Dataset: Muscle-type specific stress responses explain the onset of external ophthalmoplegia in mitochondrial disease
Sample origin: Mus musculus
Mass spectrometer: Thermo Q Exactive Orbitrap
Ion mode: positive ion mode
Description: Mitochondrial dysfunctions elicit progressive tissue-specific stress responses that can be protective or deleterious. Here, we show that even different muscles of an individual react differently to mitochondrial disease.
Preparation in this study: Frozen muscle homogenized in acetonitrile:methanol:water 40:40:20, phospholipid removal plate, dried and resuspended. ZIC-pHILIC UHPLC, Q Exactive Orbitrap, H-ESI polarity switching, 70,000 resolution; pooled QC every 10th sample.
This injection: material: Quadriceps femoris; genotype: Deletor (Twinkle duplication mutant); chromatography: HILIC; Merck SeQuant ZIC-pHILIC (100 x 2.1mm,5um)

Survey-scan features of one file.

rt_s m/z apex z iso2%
126 247.154 5.9e5 - -
126 171.138 5.8e5 - -
126 291.157 5.6e5 - -
126 279.180 5.5e5 - -
126 171.065 5.3e5 - -
126 193.159 5.2e5 - -
126 161.096 5.1e5 - -
126 253.105 4.6e5 - -
126 282.205 4.2e5 - -
126 252.181 4.1e5 - -
126 278.160 4.1e5 - -
126 280.176 4.0e5 - -
126 294.206 3.1e5 - -
126 261.148 2.9e5 - -
126 229.122 2.7e5 - -
127 219.138 2.2e6 1 28
127 236.165 2.2e6 - -
127 187.097 2.0e6 - -
127 177.055 1.9e6 - -
127 199.133 1.9e6 - -
127 225.149 1.8e6 - -
127 393.251 1.3e6 - -
127 323.146 1.2e6 - -
127 205.122 1.2e6 - -
127 216.160 1.2e6 - -
127 137.060 1.2e6 - -
127 304.175 1.0e6 - -
127 201.148 9.6e5 - -
127 360.238 8.6e5 - -
127 229.107 8.3e5 - -
127 213.112 8.1e5 - -
127 203.143 7.0e5 - -
127 253.143 6.5e5 - -
127 300.217 6.4e5 - -
127 237.148 6.3e5 - -
127 199.169 6.2e5 - -
127 255.120 6.0e5 - -
127 191.107 5.9e5 - -
127 123.081 5.8e5 - -
127 101.060 5.6e5 - -
127 247.133 5.3e5 - -
127 418.280 5.3e5 - -
127 257.115 5.1e5 - -
127 257.137 5.0e5 - -
127 292.191 4.8e5 - -
127 189.127 4.8e5 - -
127 249.169 4.6e5 - -
127 287.164 4.6e5 - -
127 135.117 4.4e5 - -
127 243.123 4.2e5 - -
127 296.186 3.9e5 - -
127 278.175 3.7e5 - -
127 338.232 3.7e5 - -
127 283.153 3.7e5 - -
127 256.227 3.4e5 - -
127 362.217 3.2e5 - -
127 240.196 3.1e5 - -
127 242.211 3.1e5 - -
128 185.118 1.5e6 - -
128 175.112 1.4e6 - -
128 278.152 1.2e6 - -
128 301.164 7.5e5 - -
128 203.128 7.2e5 - -
128 331.209 6.3e5 - -
128 163.107 6.2e5 - -
128 232.118 6.2e5 - -
128 548.275 5.9e5 - -
128 183.078 5.5e5 - -
128 258.206 5.4e5 - -
128 238.165 5.4e5 - -
128 332.206 5.2e5 - -
128 608.385 5.1e5 - -
128 256.154 4.8e5 - -
128 263.164 4.5e5 - -
128 269.137 4.5e5 - -
128 299.147 4.5e5 - -
128 403.279 4.2e5 - -
128 139.112 4.0e5 - -
128 306.155 4.0e5 - -
128 264.159 3.6e5 - -
128 315.180 3.3e5 - -
128 297.169 2.7e5 - -
129 207.159 1.1e6 - -
129 371.168 1.1e6 - -
129 211.169 9.9e5 - -
129 564.359 7.9e5 - -
129 309.131 5.5e5 - -
129 274.165 5.2e5 - -
129 244.154 4.8e5 - -
129 226.216 4.7e5 - -
129 278.687 4.5e5 - -
129 231.159 3.9e5 - -
129 247.092 3.8e5 - -
129 284.186 3.5e5 - -
129 265.196 3.5e5 - -
129 324.216 2.9e5 - -
130 217.122 2.6e6 1 20
130 252.159 1.8e6 - -
130 211.133 1.5e6 - -
130 173.081 1.4e6 - -
130 229.144 1.3e6 - -
130 191.143 1.3e6 - -
130 299.123 1.2e6 - -
130 214.180 1.2e6 - -
130 366.212 9.7e5 - -
130 209.117 9.2e5 - -
130 197.154 8.2e5 - -
130 192.115 6.6e5 - -
130 207.102 5.5e5 - -
130 177.091 5.5e5 - -
130 224.186 5.5e5 - -
130 383.105 4.7e5 - -
130 268.212 4.6e5 - -
130 155.070 4.6e5 - -
130 215.091 4.5e5 - -
130 191.164 3.8e5 - -
130 256.191 3.1e5 - -
131 239.089 1.7e6 - -
131 177.127 1.7e6 - -
131 520.333 1.4e6 1 -
131 238.120 1.2e6 - -
131 223.133 1.1e6 - -
131 195.102 1.1e6 - -
131 319.259 9.2e5 - -
131 242.175 9.2e5 - -
131 149.060 9.0e5 - -
131 290.160 8.9e5 - -
131 194.118 8.0e5 - -
131 332.170 7.6e5 - -
131 234.149 7.3e5 - -
131 220.133 7.1e5 - -
131 231.138 6.6e5 - -
131 172.170 6.6e5 - -
131 149.096 5.6e5 - -
131 295.116 4.7e5 - -
131 125.096 4.1e5 - -
131 622.364 4.0e5 - -
131 167.143 3.4e5 - -
131 199.181 3.4e5 - -
131 355.173 3.4e5 - -
133 273.167 2.9e6 - -
133 171.102 2.9e6 - -
133 114.066 2.7e6 - -
133 82.053 2.6e6 - -
133 266.173 2.3e6 - -
133 484.231 2.3e6 - -
133 201.127 2.1e6 1 -
133 188.128 2.1e6 - -
133 180.159 2.1e6 - -
133 232.133 1.9e6 - -
133 476.307 1.8e6 1 -
133 222.149 1.5e6 - -
133 107.070 1.4e6 - -
133 107.049 1.2e6 - -
133 200.165 1.2e6 - -
133 221.154 1.2e6 - -
133 153.091 1.1e6 - -
133 187.133 1.1e6 - -
133 264.181 1.1e6 - -
133 200.201 9.9e5 - -
133 183.138 9.3e5 - -
133 216.123 7.8e5 - -
133 192.138 7.8e5 - -
133 237.169 7.4e5 - -
133 123.117 7.0e5 - -
133 118.065 6.9e5 - -
133 185.115 6.4e5 - -
133 136.084 6.3e5 - -
133 191.128 6.3e5 - -
133 250.144 5.5e5 - -
133 578.338 5.5e5 - -
133 127.112 5.3e5 - -
133 109.101 5.2e5 - -
133 254.173 5.1e5 - -
133 214.123 5.0e5 - -
133 194.154 4.6e5 - -
133 147.080 4.2e5 - -
133 230.139 3.8e5 - -
133 276.144 3.7e5 - -
133 352.197 3.6e5 - -
133 212.128 3.5e5 - -
133 274.142 3.4e5 - -
133 230.116 2.7e5 - -
134 432.280 2.7e6 1 -
134 198.185 1.8e6 - -
134 169.122 1.2e6 - -
134 270.191 7.9e5 - -
134 342.239 5.6e5 - -
134 189.112 5.4e5 - -
134 300.181 4.5e5 - -
134 241.105 4.4e5 - -
134 204.160 3.9e5 - -
134 357.152 3.4e5 - -
135 186.149 8.0e5 - -
135 534.311 7.6e5 - -
135 193.122 6.4e5 - -
135 240.144 5.3e5 - -
135 270.218 4.8e5 - -
135 224.165 4.8e5 - -
135 280.167 4.2e5 - -
